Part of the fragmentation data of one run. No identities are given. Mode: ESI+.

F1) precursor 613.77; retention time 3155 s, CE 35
567.42:100 410.84:62 595.19:54 496.01:51 462.22:42 577.66:40 411.60:13

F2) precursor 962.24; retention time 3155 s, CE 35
682.61:100 468.07:26

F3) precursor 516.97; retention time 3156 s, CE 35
453.38:100 285.14:81 499.07:37

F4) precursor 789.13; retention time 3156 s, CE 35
730.35:100 209.74:74 553.07:30 413.85:15

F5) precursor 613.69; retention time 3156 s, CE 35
220.94:100 590.76:51 415.56:25 356.18:20

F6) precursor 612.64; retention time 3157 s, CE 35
508.20:100 595.23:96 597.18:82 305.47:55 516.95:53 279.24:34

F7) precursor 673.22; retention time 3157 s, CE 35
371.40:100 353.15:64 283.38:32

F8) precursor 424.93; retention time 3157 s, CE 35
407.42:100 406.67:53 387.73:13 389.63:12 220.89:10 290.91:10 224.01:8 327.48:8 379.26:7 347.39:7 275.93:6 313.63:4 267.30:3

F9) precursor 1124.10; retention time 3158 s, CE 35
1023.47:100 363.65:96

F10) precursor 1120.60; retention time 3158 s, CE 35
1053.55:100 650.49:44 738.67:34 605.94:17

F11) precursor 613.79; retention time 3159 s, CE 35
581.62:100 511.08:85 372.60:82 220.97:40 465.29:18

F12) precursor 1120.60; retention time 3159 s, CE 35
509.66:100 654.96:76 1120.75:58 756.38:35 879.33:28

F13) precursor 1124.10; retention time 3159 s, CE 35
1074.99:100 991.86:63 881.36:57 450.07:50

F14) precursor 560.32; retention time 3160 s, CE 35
370.05:100 542.91:90 356.12:81 341.06:33 511.66:25

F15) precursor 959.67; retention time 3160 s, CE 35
941.85:100 711.27:49 941.13:44 856.90:41

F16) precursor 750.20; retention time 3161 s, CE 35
693.50:100 750.53:81

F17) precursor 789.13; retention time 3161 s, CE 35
774.72:100

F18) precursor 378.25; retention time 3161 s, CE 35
360.77:100 289.05:72 361.57:56 194.86:55 154.93:52 343.47:38 315.13:32 329.21:32 336.67:31 316.05:27 291.33:23 335.09:22 321.07:16

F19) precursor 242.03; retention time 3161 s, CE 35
200.95:100 183.18:77 185.25:28 197.20:28 225.11:27 182.27:26 199.19:26 143.04:20 142.26:11

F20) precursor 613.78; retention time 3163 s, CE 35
596.27:100 257.50:99 383.19:35 595.23:29

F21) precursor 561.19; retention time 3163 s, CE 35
461.64:100 385.23:75 504.94:52 355.69:43

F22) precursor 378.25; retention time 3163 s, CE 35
361.17:100 336.65:70 342.85:64 207.30:35 289.25:32 145.18:31 325.28:28 337.52:23 359.88:23 352.29:21 211.36:17 279.71:14 123.17:14 195.14:12 320.29:11 169.15:10 334.50:10 236.95:9 351.38:9 125.12:9 133.24:8 341.92:8 288.39:7

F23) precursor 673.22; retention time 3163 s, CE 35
613.16:100 526.28:67 655.58:54 644.54:53 511.24:30 260.45:26 521.26:25 654.60:22 543.30:20 530.19:15 618.00:14 615.38:12

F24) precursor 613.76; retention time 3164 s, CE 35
496.40:100 595.94:71

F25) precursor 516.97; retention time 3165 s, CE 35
498.90:100 476.23:94 495.80:74 499.56:73 470.31:45 413.20:37 468.96:31 416.90:22 467.05:18 283.53:17 149.69:12 468.03:12 236.80:9

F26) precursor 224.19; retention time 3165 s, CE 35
207.19:100 182.93:64 200.28:16 181.12:7

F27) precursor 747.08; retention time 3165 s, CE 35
706.64:100 429.42:37 657.34:18

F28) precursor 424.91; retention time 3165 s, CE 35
346.21:100 253.27:36 327.26:16 408.98:14 324.27:12 217.07:11 381.29:9 233.02:6

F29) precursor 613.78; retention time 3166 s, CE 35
485.19:100 415.28:50 460.19:48 593.18:35 595.76:31 555.35:30 550.88:24 373.20:21 364.70:19 501.46:19 449.11:16 525.69:14 598.21:12 479.50:10 261.01:9 184.38:7

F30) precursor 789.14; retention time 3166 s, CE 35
243.90:100 742.53:43

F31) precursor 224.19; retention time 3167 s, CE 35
207.12:100 182.95:80 200.71:8 205.93:5 150.86:4 177.96:2 196.12:2 174.97:2 132.15:2 74.14:1

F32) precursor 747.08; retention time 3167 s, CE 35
220.48:100 674.25:32

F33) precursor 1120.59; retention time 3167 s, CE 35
485.47:100 979.94:79 895.91:64 1101.76:42 1027.63:36 1108.18:18

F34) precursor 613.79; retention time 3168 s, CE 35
596.28:100 567.85:34

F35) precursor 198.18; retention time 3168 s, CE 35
114.00:100 125.15:99 96.88:91 82.80:83 127.93:82 111.06:76 152.00:71 180.00:48 95.04:45 85.90:41 164.02:34 107.16:34 146.55:29

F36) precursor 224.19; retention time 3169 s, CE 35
207.02:100 182.93:55 205.78:3 168.23:1 181.05:1 200.90:1

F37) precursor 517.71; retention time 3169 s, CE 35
385.37:100 501.40:49 471.45:37 206.85:34 475.93:30 500.25:24 508.61:15

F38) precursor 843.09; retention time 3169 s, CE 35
825.72:100 654.02:82 824.96:69 832.34:57 652.77:44

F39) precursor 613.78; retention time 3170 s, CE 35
578.23:100 534.85:63 573.52:50 571.87:49 576.34:34 314.47:30 483.89:15

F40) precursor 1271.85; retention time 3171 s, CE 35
702.76:100 465.73:22

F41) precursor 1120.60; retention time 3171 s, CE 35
1091.21:100 917.30:98 513.79:55

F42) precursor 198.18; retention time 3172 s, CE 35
82.97:100 96.97:86 121.01:48 111.03:48 80.98:39 135.15:38 68.93:34 180.24:29 162.97:28 156.11:26 100.11:24 157.05:23 95.01:23 79.01:21 84.94:17 110.02:15 71.06:15 127.93:14 161.98:13 107.02:13 86.12:12 109.25:12 92.99:11 169.93:10 142.22:8 125.19:8 55.56:7 141.05:7

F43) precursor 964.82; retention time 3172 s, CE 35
548.52:100 866.21:68

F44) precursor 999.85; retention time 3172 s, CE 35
969.72:100 908.50:76 671.31:59 991.05:55 999.94:23 809.74:20

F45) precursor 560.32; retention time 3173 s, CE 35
543.56:100 453.36:42

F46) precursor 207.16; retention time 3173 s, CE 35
151.05:100 133.02:39 145.05:36 88.97:20 188.96:6 117.08:2 101.00:2 147.07:2 179.18:1 186.03:1 165.08:1 171.06:1

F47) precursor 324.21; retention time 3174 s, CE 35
268.14:100 212.10:3 306.35:2

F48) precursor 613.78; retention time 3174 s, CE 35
516.98:100 595.63:78 465.12:61 399.23:58 441.26:43 576.95:36 453.70:34 525.35:29 594.91:29 416.55:26 455.10:14

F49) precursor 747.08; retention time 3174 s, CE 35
525.41:100

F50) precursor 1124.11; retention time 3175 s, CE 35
1094.34:100 880.26:96 1124.20:49 1068.69:20 746.80:20 846.74:11

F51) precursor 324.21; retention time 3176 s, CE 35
268.20:100 212.12:3 283.05:2

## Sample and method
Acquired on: LTQ-FT (Thermo Fisher Scientific)
Run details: blank injection
Study: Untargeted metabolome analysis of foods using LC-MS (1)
